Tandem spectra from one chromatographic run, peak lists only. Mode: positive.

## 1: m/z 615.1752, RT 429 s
176.0397:0.13
275.0412:0.12
279.0262:0.10
283.1738:0.12
294.2072:0.12
323.1943:0.12
353.2774:0.10
388.2241:0.11
393.9309:0.10
412.1653:0.10
461.0228:0.13
465.2052:0.18
472.1419:0.12
476.0202:0.10
478.2068:0.10
487.0605:0.11
488.9950:0.11
500.1397:0.10
500.7049:0.11
523.6699:0.13
526.2052:0.10
552.6102:0.14
556.1635:0.22
557.1477:0.28
557.1884:0.19
558.1328:0.11
559.1442:0.44
560.1424:0.27
581.2295:0.11
589.1588:0.10
597.1467:0.12
598.1879:0.10
599.4883:0.18
612.2404:0.11
613.2773:0.11
615.1786:1.00

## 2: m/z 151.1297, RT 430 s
102.0456:0.03
105.0571:0.03
106.0672:0.03
112.0083:0.03
118.0723:0.02
120.0799:0.17
121.0857:0.04
128.9813:0.02
129.0198:0.03
130.9621:0.03
132.0029:0.06
134.0953:0.33
135.1041:1.00
136.1060:0.14
137.1441:0.02
147.0257:0.03
148.1185:0.02
149.1181:0.02
151.1299:0.26

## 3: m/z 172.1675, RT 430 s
90.9038:0.06
112.9539:0.04
116.1147:0.05
121.0295:0.06
128.9836:0.04
130.9677:0.07
132.0025:0.18
133.0085:0.07
142.0775:0.05
148.0144:0.06
150.0127:0.05
151.9531:0.06
153.1330:0.05
153.9641:0.04
154.9906:0.06
158.0957:0.05
172.1684:1.00

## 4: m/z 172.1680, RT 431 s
88.9767:0.08
107.9552:0.10
110.9723:0.08
118.0723:0.09
125.0940:0.15
130.9325:0.10
130.9735:0.09
131.9616:0.09
132.0034:0.25
150.0149:0.14
150.9736:0.12
151.0712:0.10
161.0851:0.08
172.1693:1.00

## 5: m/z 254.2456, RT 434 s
92.0573:0.09
105.0693:0.22
106.0693:0.10
110.9744:0.19
121.0711:0.11
123.0765:0.11
128.0518:0.11
130.0617:0.11
148.9991:0.10
153.0365:0.11
153.9715:0.11
155.0278:0.11
157.0664:0.09
159.0757:0.12
162.0440:0.27
163.0766:0.10
171.0456:0.11
177.0022:0.11
177.1637:0.11
194.1596:0.12
203.1153:0.13
209.2104:0.09
211.0655:0.11
211.1262:0.11
213.0042:0.11
213.0666:0.13
220.0413:0.09
220.1239:0.15
220.2125:0.10
222.0692:0.25
223.0182:0.09
224.0657:0.13
231.0758:0.25
235.0621:0.12
252.0586:0.10
254.2455:1.00

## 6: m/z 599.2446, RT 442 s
136.0695:0.06
153.0763:0.06
169.0858:0.07
173.0630:0.07
200.1030:0.06
210.0870:0.11
216.0709:0.07
224.1067:0.13
227.1158:0.17
229.0835:0.06
253.0970:0.12
254.1040:0.07
259.1444:0.08
268.0854:0.06
269.1290:0.24
270.1094:0.06
271.1040:0.30
272.1128:0.17
286.9035:0.06
287.1376:1.00
288.1421:0.34
288.1724:0.07
289.1452:0.12
330.9109:0.08
341.0153:0.08
348.8772:0.06
404.0961:0.06
405.9505:0.06
447.1112:0.06
450.2856:0.07
479.0255:0.07
496.2349:0.06
512.4227:0.07
543.1862:0.07
548.1560:0.07
561.2475:0.07

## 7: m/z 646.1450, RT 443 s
214.1415:0.06
262.1293:0.06
320.9157:0.06
323.2194:0.06
344.1722:0.12
359.1899:0.07
371.2003:0.07
372.1709:0.06
378.2426:0.06
388.1524:0.06
416.1945:0.32
417.2079:0.10
418.1905:0.09
432.1876:0.08
433.2094:0.06
448.2206:0.14
485.2088:0.07
493.9720:0.07
506.4752:0.08
518.0922:0.08
520.9592:0.06
539.2415:0.06
548.1420:0.06
555.2849:0.06
559.8810:0.06
560.1353:0.06
563.2437:0.09
566.2259:0.06
581.1528:0.07
581.2393:0.87
582.2398:0.18
598.2367:0.07
604.0190:0.06
613.2664:0.24
614.2671:0.13
644.0101:1.00

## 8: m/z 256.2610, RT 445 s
96.0526:0.08
103.0775:0.11
146.8858:0.08
159.0882:0.12
160.9840:0.11
168.9926:0.07
170.9620:0.07
174.9561:0.11
179.0016:0.05
187.0762:0.14
192.9974:0.08
193.9156:0.10
196.1391:0.09
203.1749:0.08
213.9260:0.09
223.1877:0.10
227.0606:0.11
232.9324:0.18
232.9796:0.08
241.1456:0.09
245.0586:0.13
246.9815:0.05
256.2616:1.00

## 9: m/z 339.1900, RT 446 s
145.0152:0.13
165.1239:0.11
172.1187:0.13
175.1167:0.13
187.1007:0.10
204.9347:0.12
206.9711:0.13
210.9846:0.14
213.2193:0.11
215.1387:0.11
228.9901:0.13
229.0353:0.11
250.0405:0.12
251.1148:0.13
266.0850:0.14
270.0734:0.12
274.0191:0.11
280.1344:0.10
285.0592:0.12
285.2776:0.11
286.9541:0.11
288.0779:0.12
288.1488:0.14
290.9495:0.11
294.9519:0.13
300.0805:0.17
301.1502:0.13
306.1128:0.15
310.9931:0.12
314.9258:0.11
319.0787:0.10
321.3080:0.10
337.1005:0.11
337.1270:0.12
337.2267:0.10
339.1921:1.00

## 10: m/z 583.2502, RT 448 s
228.0936:0.06
236.0978:0.07
251.0708:0.06
251.1185:0.19
252.1222:0.10
283.8106:0.05
288.1590:0.05
291.1329:0.06
304.1175:0.08
317.3463:0.06
343.0545:0.06
343.1281:0.19
344.1301:0.10
345.1393:0.06
363.9697:0.06
371.1712:0.05
374.1742:0.06
381.0931:0.07
381.1452:0.05
416.1862:0.05
433.9826:0.05
436.2090:0.06
456.1157:0.06
463.1792:0.07
477.6632:0.06
495.1989:0.18
496.1985:0.17
509.2243:0.13
525.2427:0.06
537.2194:0.06
553.2031:0.13
554.2091:0.09
565.2410:0.05
567.2294:0.09
568.2300:0.19
583.2526:1.00

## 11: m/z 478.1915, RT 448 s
135.0037:0.11
166.0895:0.10
173.1078:0.11
203.0530:0.13
233.0831:0.15
256.0526:0.10
260.9933:0.11
271.0851:0.11
271.1113:0.11
271.1375:0.12
274.8896:0.12
281.0580:0.14
284.1192:0.11
297.1182:0.23
303.3648:0.13
304.1182:0.13
311.0774:0.11
316.1334:0.11
329.1611:0.16
331.2116:0.11
334.1119:0.11
351.0368:0.17
354.0599:0.13
395.2397:0.12
404.1082:0.12
411.9919:0.10
413.1278:0.17
415.9643:0.11
421.0450:0.11
422.2019:0.11
436.3781:0.12
436.9812:0.11
445.7784:0.15
450.1983:0.23
476.3679:0.12
478.1951:1.00

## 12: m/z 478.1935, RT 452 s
146.0632:0.04
148.0743:0.07
162.9978:0.04
167.0912:0.04
209.1029:0.06
218.1148:0.06
225.1006:0.05
244.1031:0.05
269.1271:0.09
283.1264:0.08
293.0648:0.04
296.7903:0.04
297.0749:0.05
297.1221:0.25
298.1217:0.08
299.1477:0.05
304.1144:0.13
317.1523:0.06
318.1511:0.05
327.1384:0.06
329.1405:0.04
330.1601:0.07
331.1589:0.04
343.1307:0.08
360.1723:0.06
362.1805:0.08
373.1727:0.06
376.1641:0.05
390.1779:0.09
404.1561:0.05
418.1738:0.06
450.2000:0.05
451.1979:0.04
460.1932:0.08
463.1801:0.09
478.1964:1.00

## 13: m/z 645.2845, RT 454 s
204.0893:0.49
209.0981:0.51
213.1611:0.52
253.1277:0.49
300.1115:0.55
309.1146:0.50
313.1247:0.51
323.2229:0.59
344.1736:0.88
345.2030:0.52
380.1415:0.61
386.1955:0.60
396.8752:0.51
402.9726:0.59
407.6765:0.68
409.2009:0.54
413.1477:0.57
416.2094:0.67
420.2048:0.51
422.1157:0.66
433.1991:0.53
510.1500:0.52
537.5512:0.63
554.1645:0.56
574.1118:0.53
576.1689:0.56
580.6154:0.56
581.2390:0.70
582.2376:1.00
583.2608:0.61
590.1379:0.60
600.2779:0.62
602.1663:0.51
613.2618:0.68
620.1935:0.55
632.1556:0.56

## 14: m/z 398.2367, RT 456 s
107.9722:0.11
115.9625:0.09
118.0658:0.09
130.0685:0.10
159.9982:0.10
163.1046:0.10
172.0045:0.11
173.1130:0.09
195.9942:0.11
199.9988:0.13
203.1380:0.11
204.0871:0.34
205.1227:0.11
206.0845:0.10
269.9229:0.10
277.1445:0.10
285.1342:0.18
286.1455:0.10
302.0619:0.11
303.0527:0.11
308.0658:0.10
310.8842:0.11
314.2091:0.12
321.9611:0.10
328.9154:0.15
333.2465:0.10
341.2211:0.11
348.9999:0.10
352.0852:0.11
356.1749:0.13
358.1835:0.14
366.3998:0.12
367.9977:0.10
396.2095:0.14
396.2808:0.10
398.2417:1.00

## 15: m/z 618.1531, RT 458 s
152.0733:0.17
204.9704:0.18
227.9912:0.19
265.9420:0.19
269.9343:0.19
274.9289:0.18
291.9380:0.36
298.1253:0.17
309.9549:0.24
311.9496:0.29
312.3350:0.17
331.9519:0.21
344.2274:0.20
349.9671:0.18
351.9570:0.42
352.9986:0.18
376.9740:0.19
393.9708:0.55
429.8915:0.18
455.9867:0.30
457.9787:0.19
466.9064:0.20
475.9969:0.65
477.9845:0.80
495.9820:0.18
517.1547:0.18
529.1584:0.20
540.0052:1.00
554.4080:0.17
558.0186:0.54
559.1297:0.31
564.7086:0.21
571.1447:0.19
592.8212:0.22
616.1829:0.39
618.1577:0.22

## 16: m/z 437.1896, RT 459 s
134.9989:0.07
147.0160:0.05
150.0479:0.07
155.0649:0.08
159.0103:0.07
160.0309:0.05
164.9933:0.07
170.0835:0.05
178.9243:0.07
209.1268:0.06
212.9867:0.06
222.0028:0.06
237.9574:0.05
256.9703:0.07
259.0002:0.05
272.1639:0.06
281.9025:0.06
283.9445:0.06
303.1219:0.05
303.9540:0.07
321.1116:0.07
332.0702:0.05
349.1038:0.06
352.1896:0.05
356.8136:0.05
357.2761:0.07
363.9200:0.07
372.1592:0.06
373.1889:0.07
377.9599:0.05
386.0194:0.04
387.8398:0.05
424.1994:0.04
428.6750:0.05
435.2118:0.14
437.1918:1.00

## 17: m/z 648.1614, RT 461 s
72.8878:0.09
211.1174:0.10
268.9950:0.10
285.1138:0.09
297.1536:0.09
329.1988:0.10
343.1332:0.11
343.1853:0.09
344.1663:0.09
383.9926:0.10
419.2459:0.09
435.2268:0.09
437.1885:0.12
439.1926:0.11
442.2175:0.09
462.2018:0.24
483.9380:0.10
494.2314:0.25
495.2303:0.10
504.2334:0.11
521.2231:0.10
525.6709:0.10
552.2170:0.10
581.2343:1.00
582.2427:0.62
583.2380:0.30
584.2495:0.22
589.1561:0.13
603.1678:0.09
613.2690:0.38
614.2697:0.32
616.1703:0.15
645.0081:0.15
646.1348:0.10
646.1828:0.17
648.1680:0.18

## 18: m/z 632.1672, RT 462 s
152.0487:0.14
185.1727:0.13
232.1024:0.18
244.0998:0.13
309.9828:0.14
331.0229:0.18
333.2236:0.18
340.1078:0.13
416.1924:0.15
431.1787:0.17
432.4991:0.14
434.2054:0.19
437.1845:0.20
449.0276:0.14
498.1560:0.23
501.1337:0.27
502.1396:0.15
504.2244:0.15
518.1235:0.20
533.0292:0.13
538.4418:0.13
543.8539:0.13
545.1331:0.13
547.1450:0.17
547.6618:0.17
552.3853:0.14
559.1403:0.15
560.1467:0.26
561.1858:0.12
569.6710:0.14
575.1671:0.13
582.2279:0.16
616.1603:0.13
625.1892:0.15
630.1546:0.31
632.1730:1.00

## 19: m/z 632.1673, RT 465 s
116.0524:0.11
212.1047:0.11
261.1988:0.12
292.8773:0.11
294.9928:0.12
330.1581:0.11
337.0976:0.12
341.2025:0.11
398.0535:0.13
412.1552:0.15
416.1953:0.15
494.1221:0.11
498.1509:0.39
499.1510:0.11
500.1296:0.29
501.1187:0.12
533.9349:0.14
551.9973:0.11
554.2205:0.15
556.1558:0.15
557.1671:0.26
558.1577:0.19
559.1851:0.14
560.1577:0.35
571.1670:0.13
573.1584:0.23
574.1628:0.15
577.1724:0.11
599.2415:0.13
604.1361:0.13
606.6628:0.13
616.1740:1.00
616.3680:0.11
617.1820:0.25
630.2305:0.11
632.1694:0.67

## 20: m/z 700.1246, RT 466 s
184.1209:0.07
497.1398:0.09
499.1520:0.06
523.1556:0.06
572.1402:0.07
595.0963:0.07
608.6698:0.08
615.1630:0.07
616.1733:0.10
617.1829:0.09
620.1887:0.09
627.0995:0.08
628.1292:0.09
629.1861:0.09
642.1283:0.07
642.1932:0.07
643.9960:0.10
644.0338:0.11
645.1091:0.07
654.1229:0.26
655.1106:0.09
656.1702:0.10
659.1293:0.10
660.1301:0.15
661.1506:0.07
664.8122:0.07
670.1472:0.13
671.1494:0.09
672.1331:1.00
673.1345:0.31
674.1360:0.09
678.1586:0.08
680.1453:0.07
690.1417:0.28
691.1455:0.11
700.1241:0.49

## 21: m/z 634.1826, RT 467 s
279.1361:0.12
356.9907:0.11
434.0904:0.11
497.2021:0.12
498.1505:0.14
500.1469:0.10
511.2293:0.10
514.1679:0.10
529.1726:0.10
531.0880:0.10
541.6708:0.11
542.1358:0.09
555.1627:0.12
556.1592:0.16
557.1625:0.50
558.1592:0.24
560.1551:0.12
561.0875:0.09
573.0731:0.09
573.1636:0.18
576.1714:0.11
577.9765:0.09
578.9578:0.13
584.1604:0.09
586.1356:0.10
598.2614:0.09
614.1743:0.29
615.1744:0.13
615.2195:0.11
616.1764:1.00
617.1753:0.63
618.1922:0.16
627.1248:0.10
628.1544:0.11
631.1957:0.13
634.1838:0.21

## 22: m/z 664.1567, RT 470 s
197.0881:0.11
322.2039:0.12
373.8005:0.12
485.1368:0.12
495.1889:0.12
498.1613:0.24
502.1358:0.12
544.1578:0.46
545.1550:0.44
546.1598:0.16
548.1418:0.14
556.1548:0.11
557.1057:0.11
557.1653:0.32
558.1644:0.36
558.5347:0.12
559.1627:0.26
560.1411:0.13
572.1496:0.18
590.1576:0.20
593.1410:0.17
602.1634:0.18
603.1685:0.13
605.1473:0.16
605.2518:0.11
615.1525:0.29
616.1782:0.61
617.1761:0.37
618.1616:0.22
619.1629:0.90
620.1689:0.43
622.0373:0.11
649.2020:0.11
661.1676:0.56
662.1762:0.64
664.1608:1.00

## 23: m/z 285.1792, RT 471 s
109.1018:0.12
127.0066:0.11
129.0921:0.12
137.1301:0.06
144.0867:0.10
157.0988:0.07
159.1258:0.09
170.1043:0.09
177.1637:0.05
185.1294:0.09
187.0707:0.07
201.0020:0.08
201.0499:0.06
206.9367:0.04
216.9171:0.09
230.9608:0.05
233.0768:0.09
240.2409:0.07
248.2581:0.10
259.8946:0.06
261.1345:0.06
262.1421:0.06
266.1135:0.05
266.1497:0.09
266.9295:0.10
267.1735:0.09
268.1796:0.07
268.2876:0.09
271.1930:0.07
283.1217:0.08
285.1821:1.00

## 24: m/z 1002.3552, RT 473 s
447.7425:0.04
449.2809:0.04
498.1381:0.04
521.1680:0.03
524.1892:0.03
557.1576:0.05
558.1680:0.03
614.1861:0.12
615.1768:0.07
616.1762:1.00
616.3187:0.03
616.4472:0.03
617.0848:0.03
617.1769:0.44
617.5298:0.03
618.1823:0.22
619.1929:0.04
627.1617:0.03
634.1842:0.03
656.1666:0.05
673.1135:0.04
678.1638:0.03
679.4290:0.04
718.1302:0.03
722.7723:0.03
760.8156:0.03
766.7062:0.03
775.9811:0.03
788.5723:0.04
939.1467:0.03
952.4774:0.05
958.3153:0.03
962.7193:0.04
973.6865:0.04
1000.4052:0.03
1002.3546:0.29

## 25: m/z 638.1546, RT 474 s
155.1071:0.13
252.1535:0.13
270.1225:0.13
297.1229:0.18
311.1405:0.15
323.1041:0.25
355.0528:0.13
355.1236:0.39
366.0535:0.16
375.1217:0.13
475.5345:0.12
479.4961:0.13
482.1537:0.13
493.0966:0.13
516.1236:0.13
557.1614:0.18
558.1572:0.21
566.1570:0.14
570.1465:0.13
572.0014:0.15
579.5898:0.16
595.1206:0.13
604.5718:0.13
609.2585:0.13
616.1777:0.76
617.1740:0.54
617.6042:0.13
628.6431:0.13
629.1671:0.15
630.1909:0.15
635.1519:0.79
635.4207:0.14
635.6487:1.00
635.9847:0.13
636.1590:0.58
638.1631:0.26

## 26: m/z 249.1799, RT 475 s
149.0598:0.12
156.9716:0.11
170.0109:0.06
175.9183:0.11
179.9134:0.08
180.9507:0.07
185.9808:0.16
188.1311:0.15
188.9455:0.09
189.0248:0.13
196.0862:0.09
197.0852:0.13
203.1040:0.08
203.9899:0.06
204.9660:0.14
208.0806:0.08
210.9585:0.12
215.0365:0.13
217.1019:0.14
217.7710:0.11
222.0119:0.07
233.1529:0.14
249.1797:1.00

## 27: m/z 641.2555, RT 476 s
159.0882:0.35
227.1027:0.39
269.1257:0.60
306.9630:0.31
312.1347:0.34
313.1192:0.66
324.0917:0.59
349.1970:0.38
355.1298:0.99
366.2322:0.32
401.4878:0.53
406.0708:0.47
436.0496:0.32
498.1431:0.60
499.1475:0.32
505.7812:0.32
525.1730:0.43
537.1592:0.30
538.0082:0.45
553.4948:0.37
555.1046:0.34
557.1595:0.43
558.1799:0.45
576.1833:0.35
596.0385:0.31
607.1681:0.38
614.2405:0.31
616.1686:1.00
617.1803:0.63
619.1433:0.32
619.2424:0.36
621.1831:0.35
623.3001:0.40
638.1584:0.55
639.1680:0.49
641.2573:0.45

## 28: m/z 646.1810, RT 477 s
209.1039:0.14
262.9839:0.11
279.1060:0.15
309.1861:0.12
315.1942:0.12
328.0822:0.11
353.0829:0.14
429.9535:0.11
430.8701:0.12
496.1240:0.12
513.1369:0.12
513.1778:0.11
514.1464:0.23
525.1659:0.11
526.1367:0.14
528.1518:0.12
542.1461:0.12
543.1398:0.16
553.1409:0.14
555.1558:0.11
558.1334:0.11
561.1295:0.13
569.1687:0.18
576.6368:0.12
587.1701:0.12
588.6324:0.12
604.3906:0.16
615.9236:0.12
616.1761:0.23
619.1888:0.11
631.1609:0.15
633.1567:0.13
639.6335:0.12
644.0103:1.00
644.1537:0.15
646.1838:0.74

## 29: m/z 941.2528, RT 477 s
152.0733:0.04
317.1405:0.08
318.1372:0.04
320.2564:0.03
325.1866:0.04
396.1342:0.04
456.2004:0.05
494.4630:0.03
514.1585:0.04
519.4883:0.04
528.1609:0.04
557.1636:0.05
557.3498:0.04
563.4042:0.03
579.1346:0.04
579.2639:0.03
614.1823:0.12
614.2404:0.05
616.1758:1.00
616.6993:0.04
617.1749:0.36
617.4409:0.07
618.1774:0.10
620.2183:0.03
630.1657:0.04
636.2103:0.04
654.1940:0.03
655.8672:0.06
656.1323:0.05
687.1147:0.04
688.1147:0.04
741.1545:0.04
795.1453:0.04
868.1578:0.06
897.0696:0.05
912.1960:0.04

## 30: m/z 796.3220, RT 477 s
120.0790:0.09
172.0723:0.08
172.1141:0.08
233.0404:0.07
454.8242:0.09
541.0638:0.12
548.8970:0.09
556.1669:0.09
557.1642:0.11
557.2140:0.10
558.1681:0.14
580.1456:0.08
586.7893:0.08
592.3466:0.08
614.1708:0.07
615.8989:0.08
616.1771:1.00
617.1750:0.61
618.1779:0.14
622.0400:0.12
624.1749:0.09
633.1018:0.11
633.1669:0.08
634.1848:0.08
635.6681:0.08
636.9083:0.08
655.6074:0.09
663.1658:0.08
704.0876:0.08
709.9139:0.09
717.0320:0.07
731.5793:0.08
732.2092:0.08
747.5889:0.10
758.0733:0.09
766.0562:0.07

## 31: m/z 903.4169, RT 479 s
207.1544:0.02
281.1400:0.03
283.1643:0.02
283.2241:0.02
369.1555:0.02
494.2463:0.03
555.1489:0.03
557.1572:0.04
557.1958:0.03
558.1588:0.03
576.6660:0.03
582.5498:0.03
583.2463:0.03
607.8254:0.03
612.0722:0.03
614.1755:0.12
614.2603:0.02
615.1744:0.08
616.0867:0.03
616.1779:1.00
616.3140:0.02
616.4918:0.02
617.0454:0.02
617.1807:0.47
618.1830:0.10
620.3472:0.02
636.1954:0.03
651.2227:0.02
656.1732:0.03
663.6529:0.03
668.4913:0.03
767.2134:0.02
770.5411:0.02
841.4911:0.02
859.9036:0.03
903.4146:0.07

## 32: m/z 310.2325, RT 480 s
109.0975:0.10
132.0827:0.12
140.0496:0.09
147.1149:0.09
165.1186:0.09
167.0606:0.48
171.1025:0.11
172.1663:0.12
185.0674:0.09
193.1901:0.08
196.9175:0.11
199.0822:0.10
199.9959:0.13
203.1776:0.12
206.1929:0.08
219.9260:0.09
221.1200:0.11
228.1084:0.13
230.0754:0.10
235.8836:0.11
236.0517:0.14
247.9332:0.10
249.0686:0.13
254.9929:0.08
257.0756:0.07
263.1968:0.09
264.0726:0.10
270.9177:0.10
272.2198:0.10
277.1510:0.10
280.0710:0.11
288.0979:0.09
290.2131:0.08
291.1967:0.09
293.2448:0.07
310.2346:1.00

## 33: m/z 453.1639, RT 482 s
107.9674:0.15
121.0250:0.10
135.0035:0.12
135.0775:0.13
138.0498:0.11
172.1218:0.11
204.0848:0.14
226.1796:0.12
256.2274:0.09
271.0224:0.09
271.9865:0.15
278.0461:0.11
280.0267:0.19
282.0293:0.16
283.0329:0.12
284.0081:0.09
298.0483:0.09
299.0457:0.14
300.0388:0.20
325.0321:0.12
336.8818:0.11
341.2354:0.11
346.0722:0.10
350.2052:0.11
355.1087:0.09
379.3268:0.09
383.9184:0.10
392.0407:0.13
393.9029:0.13
395.8210:0.09
397.1366:0.11
397.1644:0.09
398.0255:0.15
408.8343:0.13
451.1513:0.16
453.1644:1.00

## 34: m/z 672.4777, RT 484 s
181.1006:0.03
243.0563:0.03
258.2786:1.00
259.2797:0.17
283.1135:0.02
340.0749:0.02
372.1978:0.02
432.1889:0.03
437.1933:0.07
438.2001:0.03
447.9447:0.02
486.4501:0.02
506.8558:0.03
532.0283:0.03
541.9854:0.03
543.1582:0.03
551.6000:0.03
555.1581:0.04
557.1616:0.15
558.1710:0.06
566.9479:0.03
577.1629:0.02
597.1223:0.03
602.1713:0.03
614.1837:0.03
615.1724:0.06
616.1742:0.37
617.1786:0.16
621.3289:0.02
630.0807:0.03
650.1406:0.03
654.1659:0.02
655.3219:0.03
656.1985:0.03
661.2042:0.02
663.1298:0.03

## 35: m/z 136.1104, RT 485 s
103.0553:0.11
106.0631:0.10
109.0850:0.10
119.0713:0.06
120.0800:0.08
121.0873:0.22
122.0915:0.07
123.1030:0.14
134.0970:0.11
136.1115:1.00

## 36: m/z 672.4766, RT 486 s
168.1476:0.08
179.0574:0.06
240.2642:0.06
258.2780:0.52
279.0726:0.08
279.1325:0.06
357.4078:0.08
359.2144:0.07
362.9070:0.07
380.9101:0.07
417.1946:0.07
437.1907:0.20
439.2032:0.16
442.2092:0.07
443.2226:0.06
485.1077:0.09
521.1270:0.06
521.6404:0.07
548.3328:0.07
557.1661:0.12
558.1638:0.19
605.1295:0.06
606.8295:0.07
610.0744:0.10
611.1219:0.07
614.1691:0.08
614.9260:0.08
615.1846:0.08
616.1750:1.00
617.1758:0.20
622.0433:0.07
628.5828:0.09
632.1955:0.06
633.1627:0.06
641.2097:0.06
659.0104:0.06

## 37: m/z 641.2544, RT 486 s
187.1605:0.41
217.0959:0.38
221.1141:0.31
281.0899:0.62
303.1669:0.34
306.0728:0.40
315.1304:0.32
328.1397:0.32
331.1569:0.33
344.2274:0.31
355.1263:1.00
356.1456:0.32
357.1257:0.32
363.0359:0.38
386.1857:0.44
408.0703:0.35
416.2005:0.88
428.1601:0.36
448.2352:0.38
449.1754:0.31
453.1193:0.44
454.9895:0.31
483.1503:0.34
492.4557:0.36
525.1190:0.33
557.1593:0.36
567.1562:0.36
569.9799:0.31
570.1177:0.45
581.2341:0.81
609.3520:0.34
616.1783:0.39
634.7445:0.38
639.1350:0.46
639.1760:0.42
639.4017:0.40

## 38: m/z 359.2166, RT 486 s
124.0122:0.03
135.1146:0.04
155.0005:0.03
193.9156:0.04
198.9138:0.04
227.0216:0.04
256.1670:0.03
282.1432:0.04
283.9077:0.03
287.0720:0.03
288.9330:0.03
304.0582:0.04
304.8673:0.04
306.8199:0.03
314.9998:0.03
315.8940:0.04
320.0669:0.04
320.1281:0.04
322.0182:0.04
337.0684:0.04
338.0923:0.04
339.9318:0.05
343.0800:0.03
343.6516:0.06
346.0984:0.05
347.2619:0.05
357.2052:0.09
359.2191:1.00

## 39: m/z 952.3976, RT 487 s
296.1151:0.14
331.1823:0.08
334.9124:0.09
351.1744:0.11
376.2440:0.09
478.1806:0.09
563.5930:0.09
572.9058:0.09
602.7819:0.09
610.1433:0.12
615.1802:0.09
616.1747:1.00
616.2692:0.08
617.1767:0.42
618.1818:0.13
628.1705:0.10
644.0048:0.09
654.0692:0.09
655.1079:0.08
656.1934:0.08
672.1177:0.09
690.1260:0.09
692.1770:0.08
695.0913:0.10
695.1281:0.11
700.1198:0.11
706.1168:0.09
722.2801:0.13
739.3242:0.10
759.0707:0.12
779.5276:0.09
779.7221:0.08
784.9715:0.11
804.1008:0.09
895.0082:0.11
949.2860:0.09

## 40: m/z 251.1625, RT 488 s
95.0487:0.11
95.0855:0.08
109.0995:0.13
131.9569:0.08
134.1055:0.13
134.9018:0.09
156.9491:0.11
160.0711:0.17
166.9393:0.12
167.9901:0.09
168.0237:0.12
171.1207:0.09
172.1083:0.11
177.0842:0.08
179.0920:0.12
186.9509:0.06
191.1375:0.09
193.0739:0.10
193.9904:0.06
194.9367:0.10
195.1021:0.33
196.1056:0.15
197.1158:0.10
203.1804:0.08
204.1802:0.10
204.9573:0.10
208.9398:0.06
218.1058:0.09
218.1322:0.08
227.0849:0.08
229.1194:0.14
233.1573:0.10
234.1840:0.07
241.1115:0.13
245.0429:0.08
251.1627:1.00

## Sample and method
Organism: Fusobacterium nucleatum
Acquired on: maXis
Material: biofilm extract
Project: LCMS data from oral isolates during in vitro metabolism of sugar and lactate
